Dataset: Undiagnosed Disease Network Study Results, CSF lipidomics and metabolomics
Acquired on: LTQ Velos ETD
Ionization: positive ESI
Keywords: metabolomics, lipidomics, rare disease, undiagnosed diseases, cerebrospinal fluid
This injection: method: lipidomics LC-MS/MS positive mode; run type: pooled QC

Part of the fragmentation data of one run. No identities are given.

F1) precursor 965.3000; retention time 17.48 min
Mass,Abund (%)
519.0156,14
667.4821,10
740.5327,100
741.5890,47
742.6749,17
757.4969,10
776.1694,14
779.5291,12
780.4677,13
793.2866,14
815.3561,28
825.6133,26
875.7454,20
879.5467,53
880.5965,54
882.8304,30
902.6937,18
904.5502,13
905.7961,64
906.6936,21
907.6825,20
921.0848,12
922.5492,21
928.7499,23
929.6089,38
946.7624,14
947.7286,97
948.7861,40

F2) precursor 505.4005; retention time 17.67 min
Mass,Abund (%)
122.9798,5
227.1286,6
253.1789,5
269.2711,7
291.0426,6
305.0423,5
339.1555,5
349.1636,9
359.4147,8
385.1887,6
403.9526,7
414.9106,10
420.2545,6
421.1776,5
431.4332,9
443.4438,6
445.2379,37
447.1191,15
449.3666,12
461.1626,7
462.2863,7
469.2186,11
473.5476,14
486.9144,22
487.5392,37
488.2791,28
496.8418,100
497.5084,47

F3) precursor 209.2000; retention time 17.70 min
Mass,Abund (%)
100.1304,12
113.1364,2
123.1375,4
138.1283,2
139.1297,32
149.0697,60
151.1259,9
166.2177,7
167.0665,37
168.0986,2
191.1033,100
192.2223,10

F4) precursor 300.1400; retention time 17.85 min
Mass,Abund (%)
95.1085,3
105.9598,4
127.1661,3
151.1075,3
212.2002,7
214.1091,3
218.0578,3
237.2347,4
240.0554,10
241.1980,15
242.1488,4
245.1404,3
247.1719,2
254.2465,17
255.1635,5
265.0065,3
268.2996,4
271.9746,4
282.1480,38
283.1519,100

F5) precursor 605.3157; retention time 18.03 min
Mass,Abund (%)
117.0100,100
347.1774,7
403.2401,2
441.2922,3
575.3055,44
605.3162,20

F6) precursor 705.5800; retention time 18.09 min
Mass,Abund (%)
184.0736,100
185.0771,27
186.0779,11

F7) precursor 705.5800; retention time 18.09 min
Mass,Abund (%)
184.0595,100
185.0247,29
186.0423,11
686.6117,3
687.6506,11

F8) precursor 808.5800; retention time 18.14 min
Mass,Abund (%)
184.0580,100
185.0383,23
186.0900,9
725.6598,4
726.6292,38
790.7802,5
808.5754,13

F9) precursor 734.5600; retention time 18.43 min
Mass,Abund (%)
184.0273,100
185.0000,20
186.0847,3
685.0757,26

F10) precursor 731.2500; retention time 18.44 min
Mass,Abund (%)
184.0737,100
185.0773,13
237.0799,11
238.0802,3

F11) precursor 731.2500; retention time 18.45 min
Mass,Abund (%)
184.0800,32
185.0622,6
237.0885,8
238.0520,5
681.4985,14
682.2612,100
712.6626,5

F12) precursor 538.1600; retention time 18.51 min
Mass,Abund (%)
281.0511,8
282.0813,5
283.0375,11
301.1207,2
504.4898,5
505.1434,38
520.5414,10
521.1658,100
521.7798,3

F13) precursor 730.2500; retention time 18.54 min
Mass,Abund (%)
184.0462,12
237.0667,10
681.1395,100

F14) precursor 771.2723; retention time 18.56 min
Mass,Abund (%)
588.6093,2
590.4753,2
642.3436,2
647.5110,9
711.4306,100
712.4214,47
753.5842,3
754.7295,3

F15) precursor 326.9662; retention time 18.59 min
Mass,Abund (%)
123.1229,23
127.0665,9
133.0551,49
174.9655,10
179.2025,22
180.9110,8
187.1841,6
195.0484,12
197.1259,10
208.2493,20
215.1115,23
221.2268,31
225.2853,19
229.2388,8
239.1937,27
242.0898,12
251.0494,31
253.2831,20
255.1504,8
263.0047,9
267.2585,48
268.3077,14
269.1558,11
271.2267,8
281.1191,8
283.0517,21
309.2755,100
310.0629,19

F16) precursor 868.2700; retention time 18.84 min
Mass,Abund (%)
283.0488,5
355.1425,13
356.0972,13
357.1343,36
358.0921,10
359.1807,7
371.2014,6
372.1580,4
373.0757,11
431.1295,9
433.2258,5
445.2291,7
447.2080,8
448.1576,5
449.2109,6
504.2089,4
505.1844,8
506.1390,5
507.2015,12
579.1181,7
581.1438,11
781.9924,9
782.6735,40
783.7020,20
818.3870,31
819.2202,100
832.6544,6
833.3737,21

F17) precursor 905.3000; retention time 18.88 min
Mass,Abund (%)
309.3196,7
365.2708,10
385.3292,14
518.4459,8
686.7601,7
718.5748,13
721.2375,10
754.6758,11
755.3502,11
780.6298,18
785.7294,11
793.6230,10
803.5712,11
817.2725,12
820.2397,10
823.4794,9
828.5492,10
831.0916,9
845.2188,13
845.9277,7
846.6497,19
847.6398,20
849.5884,32
875.7714,7
886.5341,7
887.7782,100
888.7454,55
890.5022,7

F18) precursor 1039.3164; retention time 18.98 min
Mass,Abund (%)
615.7396,26
678.6924,32
782.6955,24
803.5839,20
806.6499,21
807.8203,24
889.5445,21
910.0223,39
919.8972,22
937.6602,30
938.3359,23
940.6209,23
953.8085,70
954.7053,46
961.6901,22
967.9301,29
978.6003,66
979.4933,26
980.6841,65
981.6962,46
994.7484,41
995.6341,33
1001.6144,22
1003.5055,40
1012.1107,33
1018.3148,65
1020.5988,65
1022.0226,100

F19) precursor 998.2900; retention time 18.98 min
Mass,Abund (%)
110.0478,3
121.9914,2
128.0157,3
146.9812,5
147.0667,6
149.0454,16
207.0353,3
219.1047,3
221.0846,7
223.0645,8
225.0442,14
267.0000,19
281.0515,34
285.0100,35
299.0618,25
326.9606,4
341.0184,52
344.9756,5
355.0704,100
359.0294,34
415.0393,6
429.0896,13
434.7626,3
497.3720,3
506.3740,4
752.6899,3
866.2953,3

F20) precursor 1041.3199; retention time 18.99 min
Mass,Abund (%)
455.2970,27
548.4409,46
627.3035,27
707.0168,20
741.2584,21
742.6829,26
780.8315,19
781.9240,27
806.8060,21
815.0736,19
833.7502,33
882.8364,22
889.7337,19
890.6478,25
891.6292,71
911.8898,26
919.3753,37
938.5740,20
955.9008,94
956.7183,24
977.5340,32
981.7249,100
983.6138,58
993.6736,72
1005.5684,23
1011.5996,27
1023.3281,39
1024.1274,47

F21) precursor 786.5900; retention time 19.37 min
Mass,Abund (%)
184.0358,100
184.9947,24
186.0665,10
727.5588,4

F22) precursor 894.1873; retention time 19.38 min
Mass,Abund (%)
124.0766,8
146.9820,66
171.9137,9
205.0154,9
463.3181,9
533.3227,10
552.3503,15
599.7401,9
602.3559,11
603.5267,23
623.5015,15
624.5054,30
625.5084,80
678.0905,9
749.4976,44
781.3806,100
782.3813,58
808.5721,13
824.7614,10
837.4338,35
838.4465,22

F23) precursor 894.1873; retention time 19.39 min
Mass,Abund (%)
771.0093,11
781.4235,4
782.3803,2
787.0360,34
807.8212,4
808.6376,37
809.6025,6
833.5262,4
834.6062,4
835.6709,4
836.7650,3
837.4905,31
838.4404,27
845.1885,7
850.1606,2
855.7573,2
859.0814,20
861.1437,6
875.4832,8
876.9583,100
877.7632,5

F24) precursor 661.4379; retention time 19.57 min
Mass,Abund (%)
437.1880,2
493.2506,26
549.3136,89
605.3763,100
661.4376,50

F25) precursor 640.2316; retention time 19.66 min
Mass,Abund (%)
207.0498,3
237.0303,100
311.0227,22
355.0502,5
369.2051,3
371.1165,19
385.1315,7
445.1484,3
459.1012,4
510.1817,3
519.0817,3
533.1364,3
555.0277,2
580.2332,3
582.2620,2
605.3641,2
621.8287,4
622.6663,6
623.4740,32

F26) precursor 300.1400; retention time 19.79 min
Mass,Abund (%)
138.0199,6
140.1313,3
141.1662,3
168.1357,5
183.1348,3
214.9134,5
218.8817,3
225.2393,3
240.0374,4
241.1747,6
243.0122,7
254.2376,8
255.0950,5
258.2644,3
259.0822,7
265.2830,6
282.1704,34
283.1353,100

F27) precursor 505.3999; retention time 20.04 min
Mass,Abund (%)
207.2253,4
220.1425,3
223.1240,4
225.2364,7
239.2164,4
241.2040,4
293.2824,3
302.8730,8
319.7025,4
327.3229,3
363.2898,3
385.2739,6
401.3650,5
407.2762,6
408.3483,3
411.3411,4
445.3871,9
446.3529,4
447.3479,29
458.4769,3
460.4063,3
469.3510,7
477.2552,3
483.2703,6
486.7578,8
487.4500,43
488.3697,25
497.0521,100

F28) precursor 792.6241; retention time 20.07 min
Mass,Abund (%)
104.1071,28
184.0736,100
250.2545,3
262.2532,27
264.2648,2
280.2627,3
307.9443,2
429.7799,2
478.3296,19
479.3308,3
502.1188,2
642.4421,2
651.5351,3
667.6745,2
774.5845,6

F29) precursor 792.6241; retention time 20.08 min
Mass,Abund (%)
184.0757,14
262.2515,18
478.3345,41
479.3989,3
521.6826,3
530.5399,2
554.4531,3
612.6915,29
630.6781,22
650.0606,3
651.5789,32
664.1354,8
665.0428,2
716.6805,4
733.5093,31
734.6096,61
746.4674,2
756.7350,16
757.7458,5
758.6993,3
762.5168,6
773.3830,2
774.6486,100
775.7181,6
780.7142,3
783.4387,3
784.1980,3

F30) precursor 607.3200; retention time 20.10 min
Mass,Abund (%)
223.0521,15
224.0555,9
241.0630,7
242.0660,5
279.1147,65
280.1181,65
281.1206,19
297.1252,11
298.1289,13
299.1303,3
335.1770,5
336.1806,8
337.1842,3
343.0860,7
344.0903,8
345.0920,3
354.1919,3
361.0973,5
362.1004,6
400.1534,4
418.1637,4
438.1304,4
493.1885,3
494.1941,9
495.1975,6
550.2562,7
551.2606,5
607.3231,100

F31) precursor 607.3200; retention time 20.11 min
Mass,Abund (%)
159.1066,8
223.0175,22
224.0394,16
241.0871,37
242.0688,25
272.2001,10
279.1120,97
280.1071,100
281.0823,24
297.0730,34
298.1369,33
299.1241,9
335.1936,28
336.1888,50
337.1718,24
343.0527,13
344.0555,16
353.2528,16
354.1741,23
399.1314,9
400.1267,14
438.1200,12
493.1642,26
494.1568,71
495.1846,35
549.2273,11
550.2195,86
551.2287,62

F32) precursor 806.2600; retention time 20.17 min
Mass,Abund (%)
163.0606,3
223.0645,2
237.0797,100
238.0801,25
239.0762,26
311.0984,5
313.0950,2

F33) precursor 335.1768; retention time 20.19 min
Mass,Abund (%)
159.1104,2
192.9958,2
204.9282,5
213.1201,11
215.0694,6
223.0641,26
243.1143,38
249.2010,3
269.2305,3
271.2477,32
277.0943,7
279.0887,100
281.1463,7
283.0978,3
305.2684,5
317.2495,3

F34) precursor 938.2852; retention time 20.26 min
Mass,Abund (%)
126.0849,3
147.0654,3
149.0449,16
185.0916,3
207.0294,6
221.0849,10
223.0641,10
225.0431,13
226.9978,4
237.0797,81
266.9993,27
281.0518,40
285.0099,41
299.0625,21
324.9833,5
334.8297,4
341.0183,58
355.0704,100
359.0286,35
415.0400,5
429.0866,8
662.1063,4
700.4559,3
936.4991,4

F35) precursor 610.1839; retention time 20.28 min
Mass,Abund (%)
147.0660,4
149.0452,14
221.0849,32
225.0431,2
239.0957,9
266.9996,12
281.0519,20
285.0105,20
299.0623,12
326.9663,3
344.9774,3
355.0706,100
400.9855,16
415.0377,11
418.9963,4
489.0570,2

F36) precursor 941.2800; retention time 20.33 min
Mass,Abund (%)
281.1155,4
341.0017,5
355.1198,15
356.0709,15
357.0371,15
358.0950,5
371.0990,5
373.1075,8
429.1981,21
430.0600,22
431.0777,25
432.1541,16
445.1120,4
447.1513,5
448.2059,5
504.0195,5
505.1133,6
652.1780,5
653.1890,5
756.5089,5
782.6588,14
783.5740,11
858.7460,12
859.6711,6
866.4863,7
891.2009,23
892.1901,100
906.1902,18

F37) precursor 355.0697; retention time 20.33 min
Mass,Abund (%)
266.9921,100
267.9019,4
269.0109,7
284.9486,28
337.1801,3
339.0865,8

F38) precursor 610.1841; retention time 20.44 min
Mass,Abund (%)
147.0659,5
149.0451,14
221.0847,31
239.0955,9
266.9995,12
281.0518,21
285.0103,20
299.0620,12
326.9663,3
344.9766,3
355.0704,100
400.9851,16
415.0376,10
418.9963,4
489.0568,2

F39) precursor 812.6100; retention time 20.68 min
Mass,Abund (%)
183.9997,100
185.0018,8
186.0002,4
627.5344,2
629.5826,2
752.5281,3
753.5452,15
795.6019,2

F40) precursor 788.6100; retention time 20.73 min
Mass,Abund (%)
184.1095,100
185.0386,26
186.1252,10

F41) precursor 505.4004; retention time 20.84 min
Mass,Abund (%)
123.0812,4
209.0913,4
211.1057,4
277.2542,4
320.3272,5
335.4065,4
345.2722,4
347.3878,4
357.2317,4
387.3250,4
393.3956,4
417.2464,8
420.9915,7
423.2105,3
443.3369,8
445.1794,17
446.1098,10
447.2257,23
448.0986,4
449.5149,15
459.3772,4
463.3814,3
469.4826,6
470.1674,6
486.2934,4
487.3288,39
488.3799,29
497.0678,100

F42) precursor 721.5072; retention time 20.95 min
Mass,Abund (%)
184.1520,27
185.1202,100
331.0845,26
333.1653,52
354.3494,69
365.0875,63
397.3376,15
407.2753,81
469.3086,30
477.4981,32
548.6233,80
561.0879,25
573.3016,28
575.4386,68
587.7809,66
588.7070,23
605.7037,52
619.5169,48
633.4077,37
636.2552,55
658.2071,34
659.6295,24
661.1257,27
663.5872,41
668.2538,25
691.4163,20
703.5754,26
704.4973,16

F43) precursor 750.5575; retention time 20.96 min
Mass,Abund (%)
125.0001,3
184.0736,100
185.0772,23
186.0780,10

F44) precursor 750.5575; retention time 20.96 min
Mass,Abund (%)
184.0417,100
185.0303,19
186.0222,5
364.2698,4
625.6051,7
626.5652,6
651.7229,2
663.5256,12
664.8970,3
691.0695,4
692.5097,2
732.3829,4
733.4623,3

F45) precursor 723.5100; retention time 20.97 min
Mass,Abund (%)
309.0696,3
537.0729,2
599.4293,28
607.6494,6
608.5188,5
625.6442,3
638.1625,3
660.5236,3
662.8663,7
663.5303,33
664.4735,100
665.5030,5
704.6815,5
705.5253,35
706.5035,30
713.5938,4
714.4845,2

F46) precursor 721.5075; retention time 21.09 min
Mass,Abund (%)
184.0966,100
185.0832,37
313.0315,9
365.1889,6
405.2322,7
429.3331,4
442.5117,7
469.4027,4
479.1970,6
480.1810,4
532.4407,5
538.5076,14
551.0178,19
561.5024,3
563.3717,12
591.9788,8
598.6479,6
639.0410,12
644.4933,4
658.0855,16
661.5587,7
663.6046,7
677.2118,9
687.6210,4
703.4576,30
704.2426,9
704.8602,8

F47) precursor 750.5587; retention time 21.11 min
Mass,Abund (%)
95.0882,3
158.8165,3
167.0757,3
184.0736,100
185.0768,19
186.0787,6
192.1876,3
302.7991,4
316.0138,4
358.2953,4
358.7147,4
389.9212,3
498.6711,4
510.8905,4
529.4008,4
551.3245,5
572.1210,4
625.5565,4
631.6872,4
634.8860,3
655.7480,4

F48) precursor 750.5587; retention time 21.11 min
Mass,Abund (%)
184.0518,38
185.0694,7
186.0850,4
364.3809,3
390.1913,3
450.1938,3
544.5417,4
563.6934,3
608.5244,3
609.6743,11
625.7238,9
626.6321,11
661.1804,3
663.6121,10
665.6080,5
689.8763,6
690.8363,4
691.5974,21
692.6298,6
700.3900,6
707.5485,5
715.4592,4
725.3831,5
731.4894,4
732.8610,10
733.6364,7
742.5618,4
750.5541,100

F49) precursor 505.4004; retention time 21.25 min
Mass,Abund (%)
169.0581,3
235.1237,4
253.1230,5
267.2281,4
279.2077,4
281.2159,3
303.3199,6
347.1287,4
354.9654,3
365.3234,4
375.1773,9
379.1651,4
403.2854,3
417.2138,10
445.0303,18
446.0733,4
447.2335,17
459.2466,4
461.1905,5
469.4531,10
470.2891,4
474.9511,4
487.2818,48
488.2841,23
489.1032,4
496.8299,100
497.5703,29
499.3780,6

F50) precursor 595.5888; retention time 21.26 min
Mass,Abund (%)
537.5220,100
577.3646,4
578.1688,2
586.3342,3

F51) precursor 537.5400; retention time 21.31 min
Mass,Abund (%)
254.2486,3
271.2754,2
281.2961,38
282.2798,100
299.3065,74
310.3109,4
327.3383,3
537.5378,8
